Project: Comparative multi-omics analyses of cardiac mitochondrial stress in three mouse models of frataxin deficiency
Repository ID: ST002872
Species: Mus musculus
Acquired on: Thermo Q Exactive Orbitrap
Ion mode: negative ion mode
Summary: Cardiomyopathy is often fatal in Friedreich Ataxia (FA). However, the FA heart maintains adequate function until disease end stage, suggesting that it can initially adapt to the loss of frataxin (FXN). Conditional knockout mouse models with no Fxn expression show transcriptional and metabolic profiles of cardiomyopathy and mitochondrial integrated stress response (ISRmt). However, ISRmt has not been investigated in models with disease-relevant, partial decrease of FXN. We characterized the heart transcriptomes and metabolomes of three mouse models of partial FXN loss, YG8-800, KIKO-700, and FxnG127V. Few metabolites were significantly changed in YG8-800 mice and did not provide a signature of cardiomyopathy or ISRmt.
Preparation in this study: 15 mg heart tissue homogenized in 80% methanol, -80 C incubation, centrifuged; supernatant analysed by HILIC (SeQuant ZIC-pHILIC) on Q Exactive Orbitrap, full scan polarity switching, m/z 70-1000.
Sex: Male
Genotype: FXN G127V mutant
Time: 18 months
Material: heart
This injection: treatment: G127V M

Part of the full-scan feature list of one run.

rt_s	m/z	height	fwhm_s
452	144.992	1.2e4	17
452	108.974	1.1e4	12
453	374.992	6.3e4	36
453	292.140	3.6e4	23
453	523.020	2.8e4	22
453	447.034	2.6e4	30
453	258.984	2.3e4	36
453	232.046	1.6e4	69
453	204.970	1.4e4	5
454	381.009	8.3e4	33
454	356.964	2.1e4	37
454	94.981	1.4e4	37
454	205.025	1.4e4	27
454	152.012	1.2e4	22
456	425.040	1.3e4	22
456	150.948	1.3e4	17
456	144.981	1.2e4	16
457	359.015	8.9e4	37
457	202.987	4.9e4	141
457	102.028	2.4e4	136
457	538.998	1.8e4	19
457	159.041	1.2e4	23
457	352.104	1.1e4	9
458	456.995	3.4e4	31
458	175.025	1.9e4	154
458	187.072	1.5e4	12
458	124.015	1.4e4	21
460	274.962	3.3e4	35
460	194.082	1.8e4	18
460	191.046	1.5e4	21
460	286.003	1.5e4	19
460	137.967	1.4e4	44
461	263.014	1.9e4	9
462	125.900	2.2e4	13
462	149.946	1.8e4	38
462	216.087	1.7e4	45
462	192.088	1.6e4	10
462	192.103	1.4e4	14
462	183.041	1.3e4	8
462	255.012	1.2e4	10
463	255.019	6.5e4	26
463	292.031	2.9e4	32
463	361.072	2.5e4	12
463	245.051	2.5e4	13
463	123.045	1.9e4	45
463	127.076	1.5e4	20
463	107.956	1.3e4	19
463	135.056	1.2e4	33
465	127.001	7.7e4	270
465	185.043	6.4e4	14
465	261.029	4.1e4	14
465	278.055	3.6e4	13
465	234.033	2.3e4	87
465	109.001	2.1e4	23
465	171.041	1.7e4	38
465	125.044	1.7e4	24
465	123.028	1.7e4	149
465	197.045	1.7e4	124
465	162.077	1.4e4	28
465	213.186	1.3e4	5
465	140.072	1.3e4	10
466	302.099	7.5e4	14
466	226.057	3.3e4	14
466	187.010	3.1e4	93
466	312.112	2.6e4	10
466	291.027	2.1e4	161
466	282.119	1.9e4	13
466	345.094	1.7e4	12
466	175.051	1.7e4	151
466	128.018	1.5e4	42
466	267.108	1.3e4	10
467	285.086	5.7e4	14
467	209.066	3.6e4	14
467	233.022	3.0e4	13
467	372.058	2.8e4	12
467	206.002	2.5e4	9
467	103.012	1.8e4	13
467	197.057	1.6e4	38
467	186.041	1.2e4	13
469	190.036	1.2e5	41
469	306.033	6.5e4	12
469	103.044	4.0e4	9
469	388.036	3.3e4	12
469	239.140	1.9e4	28
469	188.035	1.9e4	84
469	262.995	1.6e4	8
469	139.023	1.5e4	10
469	312.050	1.5e4	6
470	230.047	9.4e4	13
470	228.009	6.9e4	23
470	290.055	6.5e4	10
470	143.021	3.0e4	224
470	208.061	2.2e4	261
470	470.038	1.8e4	10
470	83.014	1.6e4	52
470	154.993	1.3e4	6
470	147.066	1.2e4	19
471	256.019	3.0e4	15
472	131.054	1.3e4	9
472	152.071	1.3e4	46
474	160.061	1.3e5	14
474	237.008	2.4e4	40
474	191.046	1.5e4	8
474	103.004	1.3e4	8
474	241.035	1.3e4	6
474	108.974	1.3e4	14
475	121.031	3.1e4	125
475	125.900	2.3e4	17
475	155.010	1.8e4	110
475	218.999	1.8e4	46
475	244.065	1.7e4	10
475	97.029	1.3e4	6
476	205.003	2.1e4	5
476	144.981	1.7e4	11
478	200.020	2.3e4	60
478	132.038	1.9e4	14
478	137.940	1.6e4	33
478	244.985	1.3e4	14
479	411.019	2.8e4	21
479	395.042	1.8e4	24
480	359.027	7.6e4	22
480	262.048	4.8e4	17
480	463.012	2.8e4	48
480	405.002	2.1e4	6
481	94.972	9.3e4	249
481	313.039	6.7e4	27
481	293.055	3.3e4	15
483	263.041	8.0e4	24
483	154.026	4.9e4	11
483	248.017	4.5e4	14
483	300.112	3.5e4	7
483	148.980	2.8e4	20
483	239.067	2.1e4	10
484	187.049	1.2e5	11
484	146.082	8.1e4	14
484	329.016	7.8e4	31
484	293.033	7.1e4	12
484	313.052	4.2e4	15
484	203.014	3.4e4	17
485	296.073	1.3e5	20
485	174.002	7.8e4	20
485	373.060	5.2e4	11
485	271.052	4.2e4	11
486	283.041	5.0e4	11
486	222.016	2.5e4	15
488	281.051	7.5e4	15
488	280.067	4.7e4	10
488	323.109	4.6e4	10
489	126.998	1.3e5	16
489	143.046	9.8e4	16
489	89.228	9.4e4	20
489	217.012	5.4e4	16
490	119.947	9.4e4	62
490	128.072	8.5e4	15
490	389.037	7.4e4	9
490	94.990	6.0e4	67
490	172.098	2.3e4	7
490	471.027	1.9e4	20
491	146.983	9.2e4	21
491	222.969	4.3e4	12
491	201.030	2.4e4	17
491	146.011	1.5e4	27
492	285.094	4.0e4	5
494	171.015	1.0e5	29
494	343.049	6.8e4	6
494	173.012	1.7e4	15
495	172.031	5.5e4	22
495	186.992	4.8e4	11
495	255.108	3.3e4	9
495	419.035	1.7e4	22
496	201.053	8.3e4	10
496	114.024	4.2e4	16
496	389.025	3.3e4	19
496	405.002	2.9e4	11
497	169.062	3.2e4	11
497	186.041	1.6e4	11
499	134.895	9.0e4	30
499	228.000	7.9e4	14
499	128.010	3.3e4	128
499	208.061	1.3e4	11
500	228.009	6.3e4	11
500	134.028	4.3e4	10
500	365.031	3.7e4	28
500	209.989	1.3e4	9
500	234.976	1.3e4	7
501	299.092	9.8e4	12
501	168.078	5.9e4	14
501	225.098	4.6e4	9
501	198.074	4.3e4	12
501	136.891	3.3e4	30
501	274.061	3.1e4	11
501	169.098	2.3e4	14
501	292.031	2.2e4	14
501	463.012	2.1e4	16
502	258.083	3.4e4	9
502	274.962	2.9e4	33
502	96.987	2.6e4	7
502	229.997	2.5e4	11
502	121.004	2.4e4	88
502	456.995	2.4e4	11
502	338.071	2.2e4	9
502	181.009	1.9e4	9
504	157.062	1.9e4	14
504	197.045	1.9e4	16
504	83.014	1.5e4	7
504	255.012	1.5e4	25
505	138.031	5.3e4	17
505	196.059	2.6e4	14
505	354.048	2.3e4	11
505	168.041	2.1e4	44
505	169.025	2.0e4	15
505	284.267	1.9e4	53
505	203.103	1.9e4	11
505	154.062	1.7e4	7
506	89.140	6.5e4	6
506	256.068	6.2e4	14
506	112.012	1.5e4	9
507	217.083	9.2e4	11
507	154.025	3.6e4	11
507	158.126	2.0e4	17
507	85.004	1.7e4	12
507	162.056	1.7e4	17
507	188.056	1.7e4	25
509	272.045	4.2e4	11
509	116.934	3.6e4	123
509	128.030	2.2e4	12
509	114.030	2.0e4	20
509	263.015	1.9e4	9
509	196.025	1.5e4	7
509	250.145	1.4e4	14
510	147.066	1.3e5	14
510	135.031	6.4e4	5
510	195.933	2.7e4	20
510	125.900	2.4e4	21
510	377.966	2.3e4	19
510	123.045	2.2e4	9
510	202.072	2.1e4	19
510	236.992	1.9e4	27
510	195.041	1.7e4	15
510	111.028	1.5e4	7
510	179.955	1.5e4	9
511	152.002	9.8e4	19
511	110.001	3.1e4	87
511	180.041	2.1e4	16
511	160.040	1.9e4	27
511	119.025	1.8e4	5
511	139.023	1.6e4	25
511	138.002	1.5e4	12
512	89.034	5.7e4	21
512	278.124	4.0e4	15
512	206.974	3.2e4	17
512	152.023	2.9e4	20
512	168.066	2.1e4	49
512	209.949	1.8e4	9
513	359.014	8.7e4	30
513	361.989	3.5e4	20
513	148.970	3.0e4	19
513	89.007	2.9e4	16
513	309.015	1.9e4	12
513	108.020	1.8e4	11
513	114.030	1.7e4	11
513	159.041	1.4e4	16
515	301.980	6.7e4	22
515	286.003	4.8e4	19
515	143.021	3.2e4	94
515	286.024	3.0e4	11
515	128.040	2.3e4	41
515	139.040	2.2e4	36
515	368.006	2.0e4	19
515	263.117	2.0e4	14
515	225.926	1.9e4	10
515	154.993	1.6e4	26
515	140.072	1.2e4	9
516	135.031	6.4e4	6
516	374.992	6.1e4	31
516	213.124	5.0e4	15
516	149.988	4.4e4	87
516	169.017	3.7e4	15
516	150.042	2.6e4	43
516	290.136	2.2e4	11
516	92.033	1.7e4	23
516	270.047	1.6e4	6
517	213.013	5.7e4	10
517	210.038	4.5e4	12
517	383.983	2.5e4	14
517	128.030	2.2e4	86
517	217.014	1.9e4	38
517	284.030	1.9e4	12
517	258.984	1.9e4	30
517	147.963	1.7e4	16
517	288.999	1.5e4	7
517	273.076	1.4e4	10
517	232.046	1.4e4	23
518	222.952	6.1e4	19
518	149.989	4.0e4	76
518	121.944	3.5e4	16
518	211.082	2.5e4	14
518	116.043	2.1e4	41
518	208.061	1.9e4	85
518	360.016	1.8e4	11
518	163.051	1.6e4	26
518	145.041	1.6e4	10
518	285.026	1.6e4	27
518	115.023	1.4e4	27
518	149.947	1.4e4	9
520	144.045	1.8e4	69
520	177.048	1.7e4	12
520	459.969	1.5e4	17
520	269.212	1.3e4	10
521	204.000	9.8e4	21
521	185.045	1.8e4	7
521	175.051	1.7e4	37
521	149.945	1.5e4	36
521	225.994	1.4e4	6
521	241.035	1.4e4	7
522	283.028	1.3e5	32
522	130.042	5.2e4	131
522	195.044	5.2e4	12
522	149.035	1.8e4	77
522	91.031	1.7e4	16
522	111.028	1.6e4	16
522	361.012	1.4e4	11
522	204.026	1.4e4	15
523	381.082	1.7e4	11
523	170.082	1.5e4	42
523	122.036	1.3e4	11
525	89.003	1.3e5	16
525	155.010	1.0e5	12
525	305.096	1.9e4	10
525	188.035	1.8e4	18
525	163.999	1.5e4	31
526	202.987	6.6e4	75
526	302.051	2.3e4	6
526	119.025	2.0e4	28
526	177.048	2.0e4	25
526	119.039	1.8e4	21
526	205.025	1.4e4	22
526	144.038	1.4e4	18
527	127.001	9.5e4	61
527	320.062	2.5e4	14
527	121.041	1.8e4	35
527	131.010	1.7e4	7
527	162.056	1.7e4	9
527	125.047	1.4e4	10
527	197.057	1.2e4	31
528	89.002	1.3e5	10
528	109.000	2.8e4	110
528	129.970	2.5e4	90
528	187.109	2.5e4	14
528	545.304	1.9e4	6
528	144.981	1.8e4	15
528	72.009	1.6e4	22
528	206.046	1.3e4	28
529	243.036	2.2e4	15
529	225.055	1.9e4	11
529	114.030	1.7e4	9
529	175.025	1.5e4	18
529	180.034	1.5e4	10
529	186.002	1.4e4	9
531	381.224	9.9e4	11
531	187.072	8.0e4	14
531	250.129	5.4e4	15
531	542.329	3.9e4	10
531	185.118	2.1e4	87
531	300.143	1.9e4	9
531	540.350	1.7e4	5
531	111.045	1.6e4	37
531	341.016	1.5e4	15
532	302.122	1.1e5	17
532	226.012	1.1e5	16
532	183.027	4.7e4	16
532	169.098	4.3e4	16
532	228.009	4.0e4	15
532	176.046	2.4e4	124
532	192.066	2.3e4	75
532	94.981	2.2e4	74
532	211.036	1.7e4	73
532	357.180	1.5e4	9
533	187.010	4.0e4	65
533	109.008	2.6e4	68
533	144.103	1.9e4	14
533	155.082	1.9e4	10
533	174.012	1.8e4	23
533	161.010	1.6e4	27
533	119.031	1.6e4	20
533	338.073	1.6e4	9
533	220.110	1.6e4	9
533	131.054	1.5e4	22
533	89.036	1.5e4	11
533	249.109	1.4e4	11
533	167.021	1.4e4	12
534	362.130	5.0e4	18
534	209.030	5.0e4	18
534	201.088	2.6e4	10
534	278.077	2.2e4	12
534	125.900	1.9e4	18
534	172.025	1.8e4	15
534	171.041	1.7e4	28
536	341.171	7.1e4	10
536	308.116	4.2e4	10
